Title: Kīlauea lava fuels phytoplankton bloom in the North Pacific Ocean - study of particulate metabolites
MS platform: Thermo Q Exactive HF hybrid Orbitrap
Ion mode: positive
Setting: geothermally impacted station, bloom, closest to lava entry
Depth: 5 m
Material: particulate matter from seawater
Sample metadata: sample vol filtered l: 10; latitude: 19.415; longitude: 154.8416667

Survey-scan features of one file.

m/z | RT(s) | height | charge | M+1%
329.1345 | 54 | 6.3e5 | 1 | 17
210.1238 | 54 | 2.6e5 | - | -
285.0883 | 54 | 2.2e5 | - | -
182.1176 | 54 | 1.9e5 | - | -
140.1070 | 54 | 1.7e5 | - | -
213.1235 | 54 | 1.7e5 | - | -
214.0648 | 54 | 1.1e5 | - | -
180.1363 | 54 | 8.3e4 | - | -
238.0674 | 54 | 7.5e4 | - | -
202.1802 | 54 | 7.3e5 | - | -
209.0446 | 54 | 7.0e5 | 1 | 11
212.0740 | 54 | 5.9e5 | - | -
246.9636 | 54 | 5.0e5 | - | -
317.1346 | 54 | 4.7e5 | - | -
137.0588 | 54 | 4.3e5 | - | -
221.0842 | 54 | 3.2e5 | - | -
179.0165 | 54 | 2.4e5 | - | -
224.9817 | 54 | 2.3e5 | - | -
330.9362 | 54 | 2.1e5 | - | -
232.9802 | 54 | 1.9e5 | - | -
286.9723 | 54 | 1.9e5 | - | -
248.9606 | 54 | 1.8e5 | - | -
250.6002 | 54 | 1.7e5 | - | -
218.1387 | 54 | 1.7e5 | - | -
304.9222 | 54 | 1.6e5 | - | -
141.0910 | 54 | 1.5e5 | - | -
229.1548 | 54 | 1.5e5 | - | -
260.9457 | 54 | 1.5e5 | - | -
239.0337 | 54 | 1.4e5 | - | -
133.5413 | 54 | 1.4e5 | - | -
242.9384 | 54 | 1.4e5 | - | -
220.9977 | 54 | 1.3e5 | - | -
262.9429 | 54 | 1.3e5 | - | -
354.9471 | 54 | 1.3e5 | - | -
282.9276 | 54 | 1.2e5 | - | -
231.0265 | 54 | 1.1e5 | - | -
284.9247 | 54 | 1.0e5 | - | -
197.0272 | 54 | 8.5e4 | - | -
306.9192 | 54 | 8.5e4 | - | -
157.0859 | 54 | 7.7e4 | - | -
388.8948 | 54 | 7.3e4 | - | -
232.0605 | 54 | 8.3e5 | 1 | 9
288.1919 | 54 | 7.3e5 | - | -
191.0339 | 54 | 5.8e5 | - | -
184.9798 | 54 | 5.0e5 | - | -
244.0137 | 54 | 4.9e5 | - | -
162.9978 | 54 | 4.6e5 | - | -
308.9543 | 54 | 4.6e5 | - | -
200.0405 | 54 | 3.7e5 | - | -
182.0299 | 54 | 3.5e5 | - | -
243.0592 | 54 | 3.3e5 | - | -
247.1289 | 54 | 3.2e5 | - | -
116.0529 | 54 | 3.0e5 | - | -
228.0353 | 54 | 2.7e5 | - | -
267.0802 | 54 | 2.3e5 | - | -
233.1496 | 54 | 2.3e5 | - | -
222.1125 | 54 | 2.1e5 | - | -
311.0566 | 54 | 1.9e5 | - | -
187.0088 | 54 | 1.9e5 | - | -
220.0431 | 54 | 1.9e5 | - | -
205.0194 | 54 | 1.9e5 | - | -
246.0109 | 54 | 1.9e5 | - | -
156.1019 | 54 | 1.6e5 | - | -
289.0621 | 54 | 1.5e5 | - | -
114.0447 | 54 | 1.5e5 | - | -
270.1813 | 54 | 1.5e5 | - | -
254.0424 | 54 | 1.5e5 | - | -
283.0577 | 54 | 1.4e5 | - | -
131.0386 | 54 | 1.3e5 | - | -
228.9934 | 54 | 1.3e5 | - | -
259.9912 | 54 | 1.3e5 | - | -
263.0553 | 54 | 1.3e5 | - | -
304.9291 | 54 | 1.3e5 | - | -
239.9886 | 54 | 1.3e5 | - | -
222.0317 | 54 | 1.3e5 | - | -
125.5526 | 54 | 1.3e5 | - | -
185.0487 | 54 | 1.2e5 | - | -
308.1068 | 54 | 1.2e5 | - | -
122.0334 | 54 | 1.2e5 | - | -
228.0820 | 54 | 1.1e5 | - | -
193.0315 | 54 | 1.0e5 | - | -
321.9819 | 54 | 1.0e5 | - | -
248.0382 | 54 | 9.6e4 | - | -
327.9863 | 54 | 9.2e4 | - | -
208.0647 | 54 | 8.7e4 | - | -
304.9703 | 54 | 8.7e4 | - | -
171.0629 | 54 | 8.3e4 | - | -
270.0199 | 54 | 7.9e4 | - | -
174.9914 | 54 | 7.7e4 | - | -
376.9293 | 54 | 7.4e4 | - | -
185.0318 | 54 | 7.1e4 | - | -
223.0564 | 55 | 3.3e5 | - | -
198.0075 | 55 | 3.0e5 | - | -
287.1113 | 55 | 2.6e5 | - | -
120.0238 | 55 | 2.4e5 | - | -
306.0044 | 55 | 2.3e5 | - | -
95.0860 | 55 | 1.6e5 | - | -
111.0808 | 55 | 1.5e5 | - | -
143.0684 | 55 | 1.4e5 | - | -
108.0812 | 55 | 1.3e5 | - | -
157.0472 | 55 | 1.0e5 | - | -
169.1223 | 55 | 7.9e4 | - | -
140.0682 | 55 | 7.0e4 | - | -
114.0553 | 55 | 6.4e4 | - | -
325.0881 | 55 | 7.7e5 | - | -
153.0407 | 55 | 7.5e5 | - | -
168.1230 | 55 | 4.3e5 | - | -
169.0357 | 55 | 4.2e5 | - | -
196.1544 | 55 | 4.0e5 | - | -
135.0302 | 55 | 3.9e5 | - | -
197.1146 | 55 | 2.8e5 | - | -
262.8879 | 55 | 2.4e5 | - | -
260.1606 | 55 | 2.4e5 | - | -
220.0316 | 55 | 2.4e5 | - | -
110.0352 | 55 | 2.3e5 | - | -
303.1062 | 55 | 2.1e5 | - | -
236.0092 | 55 | 2.1e5 | - | -
139.0754 | 55 | 1.6e5 | - | -
175.0357 | 55 | 1.6e5 | - | -
195.1129 | 55 | 1.6e5 | - | -
147.5943 | 55 | 1.5e5 | - | -
231.9973 | 55 | 1.3e5 | - | -
251.0294 | 55 | 1.1e5 | - | -
107.0859 | 55 | 9.5e4 | - | -
110.5220 | 55 | 7.4e4 | - | -
113.0349 | 55 | 2.8e5 | - | -
122.0603 | 55 | 2.3e5 | - | -
187.0578 | 55 | 1.9e5 | - | -
353.0866 | 55 | 1.6e5 | - | -
224.0778 | 55 | 1.3e5 | - | -
267.9614 | 55 | 1.2e5 | - | -
120.0810 | 55 | 8.2e4 | - | -
288.2030 | 56 | 2.1e5 | - | -
172.1696 | 56 | 1.9e5 | - | -
180.5742 | 56 | 9.0e4 | - | -
199.1692 | 56 | 8.4e4 | - | -
241.1547 | 56 | 8.3e4 | - | -
210.8558 | 56 | 6.8e4 | - | -
213.0774 | 56 | 6.3e4 | - | -
155.9929 | 56 | 6.3e4 | - | -
142.0098 | 56 | 6.2e4 | - | -
144.0043 | 56 | 6.0e4 | - | -
162.0149 | 56 | 5.8e4 | - | -
212.0530 | 56 | 8.6e5 | 1 | 6
94.5460 | 56 | 4.5e5 | - | -
190.0710 | 56 | 3.6e5 | - | -
234.0349 | 56 | 1.7e5 | - | -
233.0997 | 56 | 1.7e5 | - | -
125.0446 | 56 | 1.1e5 | - | -
284.8497 | 56 | 8.9e4 | - | -
297.9329 | 56 | 8.7e4 | - | -
235.9067 | 56 | 8.6e4 | - | -
140.5337 | 56 | 7.4e4 | - | -
195.1210 | 56 | 7.3e4 | - | -
346.8885 | 56 | 7.1e4 | - | -
248.8068 | 56 | 7.0e4 | - | -
95.5460 | 56 | 6.6e4 | - | -
352.7407 | 56 | 5.8e4 | - | -
372.7381 | 56 | 5.1e4 | - | -
189.1234 | 56 | 1.6e5 | - | -
332.9550 | 56 | 1.2e5 | - | -
275.8530 | 56 | 9.1e4 | - | -
290.7879 | 56 | 7.6e4 | - | -
167.0897 | 56 | 6.9e4 | - | -
159.5597 | 56 | 5.4e4 | - | -
93.0704 | 56 | 4.9e4 | - | -
214.9427 | 57 | 1.1e5 | - | -
240.1092 | 57 | 1.0e5 | - | -
308.7627 | 57 | 6.4e4 | - | -
194.8784 | 57 | 6.3e4 | - | -
257.8887 | 57 | 5.8e4 | - | -
202.9972 | 57 | 7.0e5 | - | -
416.1779 | 57 | 6.1e5 | 1 | 22
450.1389 | 57 | 3.1e5 | - | -
221.1397 | 57 | 2.4e5 | - | -
438.1599 | 57 | 1.9e5 | - | -
436.1443 | 57 | 1.7e5 | - | -
496.0865 | 57 | 1.0e5 | - | -
452.1360 | 57 | 9.4e4 | - | -
255.9874 | 57 | 6.0e4 | - | -
97.0289 | 57 | 5.8e4 | - | -
152.9472 | 57 | 5.0e4 | - | -
414.1622 | 57 | 2.8e5 | - | -
183.0741 | 57 | 2.2e5 | - | -
238.0935 | 57 | 2.2e5 | - | -
216.0437 | 57 | 9.2e4 | - | -
494.0885 | 57 | 8.9e4 | - | -
109.0652 | 57 | 7.4e4 | - | -
330.8629 | 57 | 7.3e4 | - | -
154.0134 | 57 | 6.2e4 | - | -
210.9134 | 57 | 5.8e4 | - | -
172.0968 | 57 | 5.6e4 | - | -
249.9456 | 57 | 5.2e4 | - | -
233.1245 | 58 | 2.2e5 | - | -
110.5220 | 58 | 1.4e5 | - | -
223.0967 | 58 | 1.1e5 | - | -
99.0140 | 58 | 6.5e4 | - | -
113.1077 | 58 | 6.2e4 | - | -
186.0276 | 58 | 6.2e4 | - | -
102.1281 | 58 | 4.7e4 | - | -
